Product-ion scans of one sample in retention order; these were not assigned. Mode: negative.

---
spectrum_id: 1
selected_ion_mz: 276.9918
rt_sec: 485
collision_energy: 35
masses: [192.9891]
heights: [9999]

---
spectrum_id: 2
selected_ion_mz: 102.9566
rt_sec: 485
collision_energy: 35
masses: [96.2922, 92.7513, 90.2479, 89.0155, 80.6306, 79.2676, 72.7775, 68.5185, 66.1743, 65.4530]
heights: [8290, 9999, 8432, 8222, 9589, 8217, 9872, 8315, 9081, 8969]

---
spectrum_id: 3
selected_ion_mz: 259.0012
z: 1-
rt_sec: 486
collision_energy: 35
masses: [249.2887, 191.9464, 174.9984, 162.9352, 157.9336, 154.9922, 146.9383, 146.0601, 112.1415, 102.9484, 89.0367, 61.9879, 58.9585, 52.0135]
heights: [1078, 1181, 4616, 929, 1279, 9999, 6274, 995, 1027, 8774, 1086, 3850, 1515, 1101]

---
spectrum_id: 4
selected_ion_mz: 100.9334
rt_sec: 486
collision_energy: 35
masses: [79.1904, 67.7892, 53.1927]
heights: [8681, 9999, 9735]

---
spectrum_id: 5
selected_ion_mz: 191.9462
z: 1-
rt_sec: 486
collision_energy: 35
masses: [182.8548, 122.0235, 101.9469, 76.0723, 61.9881]
heights: [873, 1067, 785, 915, 9999]

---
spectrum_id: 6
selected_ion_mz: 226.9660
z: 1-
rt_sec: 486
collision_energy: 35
masses: [162.9984, 158.9781, 149.9863, 149.9803, 142.9921, 130.9833, 102.9882, 92.9954, 61.9880]
heights: [3147, 3530, 1282, 1362, 5585, 9999, 2986, 4790, 939]

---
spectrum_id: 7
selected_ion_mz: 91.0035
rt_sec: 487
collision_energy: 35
masses: [87.4398, 79.1153, 68.6175, 61.5698, 55.0345]
heights: [8798, 9530, 8236, 8759, 9999]

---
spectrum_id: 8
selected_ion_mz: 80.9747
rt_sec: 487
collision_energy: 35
masses: [51.7850, 51.7634]
heights: [9999, 9555]

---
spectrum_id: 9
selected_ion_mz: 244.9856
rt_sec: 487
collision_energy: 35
masses: [205.7918, 204.9893, 180.9891, 149.1278, 71.0995, 68.9953, 61.9880]
heights: [986, 1985, 9999, 805, 795, 2263, 941]

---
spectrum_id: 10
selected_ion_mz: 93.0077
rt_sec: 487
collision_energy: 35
masses: [72.2497, 57.8467]
heights: [9999, 9193]

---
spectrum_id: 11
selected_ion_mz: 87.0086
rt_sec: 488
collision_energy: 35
masses: [81.4709, 79.0583, 77.7082, 71.0938, 67.3255, 57.5386]
heights: [9999, 9125, 8163, 7626, 8061, 8632]

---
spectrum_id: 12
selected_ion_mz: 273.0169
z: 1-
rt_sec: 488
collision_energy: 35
masses: [249.1750, 169.0079, 150.0031, 149.9825, 118.9694, 95.0065, 92.9953, 83.0392, 71.9795, 61.9880]
heights: [3222, 9999, 3986, 3513, 3254, 3193, 5058, 3532, 3432, 4411]

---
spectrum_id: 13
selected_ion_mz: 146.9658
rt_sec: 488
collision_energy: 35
masses: [61.9881]
heights: [9999]

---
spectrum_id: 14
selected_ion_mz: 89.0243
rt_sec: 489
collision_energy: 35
masses: [89.0241, 76.9523, 61.0213, 56.9250]
heights: [9999, 1350, 1452, 1517]

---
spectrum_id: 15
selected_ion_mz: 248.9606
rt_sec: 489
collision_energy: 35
masses: [143.9486, 136.9096, 112.9853, 92.9195]
heights: [412, 475, 9999, 505]

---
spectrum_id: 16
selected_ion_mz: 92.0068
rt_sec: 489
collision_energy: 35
masses: [73.4909, 54.3315, 51.5103, 50.2055]
heights: [6996, 9999, 9496, 6830]

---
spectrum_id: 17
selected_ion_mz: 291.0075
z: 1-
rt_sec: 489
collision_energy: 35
masses: [227.0108, 207.0047, 186.9985, 166.9922, 166.9851, 116.9954, 92.9954, 74.9229, 70.9613, 61.9879, 52.0072]
heights: [664, 3449, 9999, 6147, 782, 3208, 881, 456, 503, 1341, 546]

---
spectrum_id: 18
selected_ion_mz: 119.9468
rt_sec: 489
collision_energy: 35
masses: [94.1539, 84.9608, 78.6826, 77.9410, 62.6726, 61.9881, 56.5141, 51.7877, 51.1888, 50.4998, 50.4887]
heights: [445, 446, 445, 476, 400, 9999, 466, 465, 411, 434, 425]

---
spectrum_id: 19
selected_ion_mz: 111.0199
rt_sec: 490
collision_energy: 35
masses: [111.0196, 79.9569, 58.9284]
heights: [9999, 5541, 4729]

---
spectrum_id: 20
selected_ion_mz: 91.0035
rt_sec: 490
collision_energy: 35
masses: [82.1827, 73.7295, 60.8265]
heights: [8886, 9765, 9999]

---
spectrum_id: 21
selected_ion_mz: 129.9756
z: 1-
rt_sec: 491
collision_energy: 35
masses: [61.9881]
heights: [9999]

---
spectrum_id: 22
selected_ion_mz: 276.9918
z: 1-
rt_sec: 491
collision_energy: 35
masses: [212.9955, 192.9891, 61.9880]
heights: [884, 9999, 470]

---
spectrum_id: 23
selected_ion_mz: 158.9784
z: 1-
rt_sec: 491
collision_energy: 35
masses: [145.0490, 130.9834, 106.0513, 102.9885, 90.0132, 68.9953]
heights: [892, 6201, 814, 9999, 699, 794]

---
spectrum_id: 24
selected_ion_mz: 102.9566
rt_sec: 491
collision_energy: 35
masses: [95.0238, 86.6751, 56.4285, 56.3958, 56.3655, 54.9245, 53.6320, 51.3304]
heights: [9276, 9711, 9999, 9936, 9027, 8490, 8656, 8861]

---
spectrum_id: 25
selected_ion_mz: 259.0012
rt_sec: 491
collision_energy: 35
masses: [221.8811, 198.9821, 174.9982, 155.0944, 154.9922, 146.9382, 102.9486, 99.0184, 74.9041, 61.9879, 58.9585]
heights: [704, 1406, 3877, 801, 9999, 3706, 5102, 728, 648, 2445, 841]

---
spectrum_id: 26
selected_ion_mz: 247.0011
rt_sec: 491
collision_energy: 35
masses: [176.9980, 113.0013, 94.9946, 92.9955, 90.0907, 76.0130]
heights: [9979, 2610, 8900, 9999, 1542, 1835]

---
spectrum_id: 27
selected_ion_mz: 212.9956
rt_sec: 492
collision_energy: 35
masses: [192.9893, 184.9525, 123.9762, 96.0229, 50.0043]
heights: [9999, 2905, 2641, 2600, 2361]

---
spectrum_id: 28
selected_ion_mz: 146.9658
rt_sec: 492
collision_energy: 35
masses: [61.9881]
heights: [9999]

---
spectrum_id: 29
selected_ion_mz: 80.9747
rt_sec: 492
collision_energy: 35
masses: [56.8760, 56.1603, 52.0426]
heights: [9999, 9594, 9418]

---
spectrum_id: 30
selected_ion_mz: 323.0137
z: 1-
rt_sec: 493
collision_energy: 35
masses: [300.3058, 239.0114, 222.9820, 219.0044, 216.9891, 198.9987, 178.9925, 129.9755, 119.9465, 112.9483, 111.1016, 89.1098, 83.9528, 61.9881]
heights: [931, 2372, 923, 4318, 1237, 9999, 8232, 1625, 4758, 879, 1001, 861, 785, 6205]

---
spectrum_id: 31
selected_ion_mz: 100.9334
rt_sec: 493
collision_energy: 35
masses: [95.7960, 89.5059, 87.6636, 85.1302, 78.8582, 65.4742, 64.9354, 56.4289, 50.7265]
heights: [9999, 9389, 8114, 9477, 8891, 9477, 9223, 9901, 7548]

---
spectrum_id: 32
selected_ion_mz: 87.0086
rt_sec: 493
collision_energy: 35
masses: [69.9757, 67.0776, 63.9535, 62.0201]
heights: [8485, 9999, 9623, 8163]

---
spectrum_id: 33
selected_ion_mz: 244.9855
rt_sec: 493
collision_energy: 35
masses: [204.9889, 180.9891, 141.1167, 114.9408, 100.0103, 68.9953, 61.9880]
heights: [3491, 9999, 864, 1055, 784, 1549, 1597]

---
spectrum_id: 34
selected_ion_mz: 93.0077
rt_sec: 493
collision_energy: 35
masses: [78.2447, 76.5047, 61.4951]
heights: [9555, 8515, 9999]

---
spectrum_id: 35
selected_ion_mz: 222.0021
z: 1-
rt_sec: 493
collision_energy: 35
masses: [211.1729, 145.9304, 137.0238, 132.9591, 101.9406, 88.9691, 61.9880]
heights: [2179, 4765, 3137, 2252, 9999, 2375, 2229]

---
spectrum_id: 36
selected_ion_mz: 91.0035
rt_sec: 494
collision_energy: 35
masses: [88.5017, 69.8401, 59.6843, 58.6321, 58.2254, 56.4558, 50.8761]
heights: [9999, 9716, 7836, 9311, 9008, 9711, 9159]

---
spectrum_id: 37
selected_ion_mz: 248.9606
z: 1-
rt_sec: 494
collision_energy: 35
masses: [136.9093, 112.9853]
heights: [511, 9999]

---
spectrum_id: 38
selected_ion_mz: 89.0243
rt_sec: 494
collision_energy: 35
masses: [89.0241, 76.5795, 60.3426, 59.4174, 56.2812]
heights: [9999, 1587, 1556, 1732, 1733]

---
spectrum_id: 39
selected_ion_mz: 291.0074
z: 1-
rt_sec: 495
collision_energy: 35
masses: [207.0048, 186.9985, 182.9879, 166.9922, 116.9954, 106.8893, 70.8770, 61.9879, 59.9410, 59.0856]
heights: [3501, 9999, 519, 6498, 3632, 446, 544, 1074, 539, 656]

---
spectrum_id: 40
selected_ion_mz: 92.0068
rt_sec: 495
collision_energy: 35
masses: [71.2017, 70.8479, 67.7698, 66.3661, 59.4579, 56.3930]
heights: [9999, 9228, 9706, 9135, 9237, 9042]

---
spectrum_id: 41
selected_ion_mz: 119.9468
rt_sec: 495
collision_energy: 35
masses: [109.9068, 93.1294, 67.9134, 62.0715, 61.9881, 60.0748, 57.0419, 53.0843]
heights: [548, 562, 472, 447, 9999, 531, 500, 506]

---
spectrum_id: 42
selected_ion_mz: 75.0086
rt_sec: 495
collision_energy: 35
masses: [75.0083, 58.2814]
heights: [9999, 2351]

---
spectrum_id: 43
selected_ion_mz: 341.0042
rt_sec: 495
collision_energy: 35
masses: [303.2836, 279.1883, 257.0013, 236.9952, 216.9892, 187.8061, 166.9923, 150.0056, 149.9987, 149.9848, 149.9780, 146.9655, 131.0009, 119.9466, 93.0439, 92.0804, 61.9879, 52.0720]
heights: [697, 547, 701, 4414, 9999, 538, 566, 618, 685, 658, 589, 890, 531, 502, 606, 502, 1535, 493]

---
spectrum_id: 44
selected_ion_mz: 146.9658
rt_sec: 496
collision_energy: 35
masses: [61.9881]
heights: [9999]

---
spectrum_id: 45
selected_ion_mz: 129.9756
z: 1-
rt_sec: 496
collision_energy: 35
masses: [61.9881]
heights: [9999]

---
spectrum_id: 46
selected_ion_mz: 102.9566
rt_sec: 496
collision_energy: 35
masses: [95.5524, 87.3246, 86.7156, 58.5532, 58.5516, 54.8562]
heights: [9755, 7319, 8075, 9999, 7587, 6933]

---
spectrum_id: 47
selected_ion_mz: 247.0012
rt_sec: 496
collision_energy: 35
masses: [177.9841, 176.9980, 155.9782, 113.0015, 94.9945, 92.9954, 90.0880, 68.9954, 61.9879]
heights: [1490, 5795, 1360, 3137, 3469, 9999, 1040, 1886, 1305]

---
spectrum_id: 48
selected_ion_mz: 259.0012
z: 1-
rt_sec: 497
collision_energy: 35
masses: [195.0042, 174.9986, 154.9922, 146.9382, 135.9698, 128.9947, 110.0191, 102.9484, 91.0634, 89.9539, 61.9879, 58.9585, 50.0016]
heights: [1286, 6928, 9999, 6210, 1119, 1305, 1147, 6523, 1109, 1311, 4748, 1683, 1271]

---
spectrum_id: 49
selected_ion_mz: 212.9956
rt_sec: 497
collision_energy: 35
masses: [192.9893, 165.8184, 72.9090]
heights: [9999, 2182, 1825]

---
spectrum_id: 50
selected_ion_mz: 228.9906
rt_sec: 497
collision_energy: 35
masses: [208.9839, 182.9883, 142.9922, 132.9805, 128.9432, 116.8989, 112.9853, 98.0415, 92.9955, 92.9276, 68.9956]
heights: [2546, 1959, 2531, 1770, 1092, 1143, 6391, 1027, 9999, 1057, 5092]

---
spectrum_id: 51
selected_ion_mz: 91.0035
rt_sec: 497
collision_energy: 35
masses: [86.9492, 84.6975, 63.4794, 59.5150, 58.6560, 54.7774, 50.9541]
heights: [9853, 9589, 9042, 7812, 9999, 8485, 8490]

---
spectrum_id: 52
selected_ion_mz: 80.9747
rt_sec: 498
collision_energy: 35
masses: [77.8934, 67.9317, 55.0464, 53.0620]
heights: [7543, 9525, 8407, 9999]

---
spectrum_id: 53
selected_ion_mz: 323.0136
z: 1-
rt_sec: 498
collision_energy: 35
masses: [250.8284, 239.0105, 219.0047, 198.9987, 192.9892, 178.9923, 146.8503, 129.9754, 119.9464, 102.9565, 92.9955, 73.0133, 61.9881, 54.0806]
heights: [1311, 2130, 5224, 9999, 2110, 9770, 1041, 1733, 4113, 2265, 1665, 1074, 7865, 954]

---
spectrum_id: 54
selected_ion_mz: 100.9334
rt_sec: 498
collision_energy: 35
masses: [85.8086, 82.6586, 59.8335, 57.3963, 57.0341, 55.9483]
heights: [6415, 6557, 7524, 6244, 9999, 6557]

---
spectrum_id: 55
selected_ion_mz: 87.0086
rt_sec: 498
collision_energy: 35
masses: [56.1027]
heights: [9999]

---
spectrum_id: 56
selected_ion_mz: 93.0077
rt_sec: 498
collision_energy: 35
masses: [90.8021, 90.4240, 74.1507, 58.9391]
heights: [9999, 9145, 9833, 9394]

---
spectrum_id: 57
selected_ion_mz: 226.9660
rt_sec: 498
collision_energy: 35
masses: [162.9981, 158.9779, 142.9924, 130.9833, 124.0827, 102.9882, 92.9954, 86.9933, 76.0961, 52.0286]
heights: [2983, 4489, 5991, 9999, 1003, 4643, 5600, 1384, 1005, 1205]

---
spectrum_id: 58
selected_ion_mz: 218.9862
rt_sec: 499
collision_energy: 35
masses: [218.9865, 213.8818, 158.9653, 154.9469, 140.1432, 68.9220, 67.0945, 52.0226, 51.0247]
heights: [9511, 4360, 3840, 9999, 3798, 3462, 4323, 3415, 3925]

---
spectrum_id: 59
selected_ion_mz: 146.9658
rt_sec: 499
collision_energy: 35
masses: [61.9881]
heights: [9999]

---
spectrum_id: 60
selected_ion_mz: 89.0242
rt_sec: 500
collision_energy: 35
masses: [89.0241, 80.8214, 79.3419, 75.7454, 69.2462, 67.4859, 50.3995]
heights: [9999, 1687, 1683, 1778, 1754, 1759, 2070]

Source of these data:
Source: Vibrio cholerae
MS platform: Thermo Fusion Orbitrap
Study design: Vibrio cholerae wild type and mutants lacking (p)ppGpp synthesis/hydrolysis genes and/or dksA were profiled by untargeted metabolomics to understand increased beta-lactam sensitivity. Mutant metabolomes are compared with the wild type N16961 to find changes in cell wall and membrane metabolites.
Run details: strain: N16961 background; method: rp neg; material: bacterial cells; factor: mutanat; sample source: Bacterial origin
Project: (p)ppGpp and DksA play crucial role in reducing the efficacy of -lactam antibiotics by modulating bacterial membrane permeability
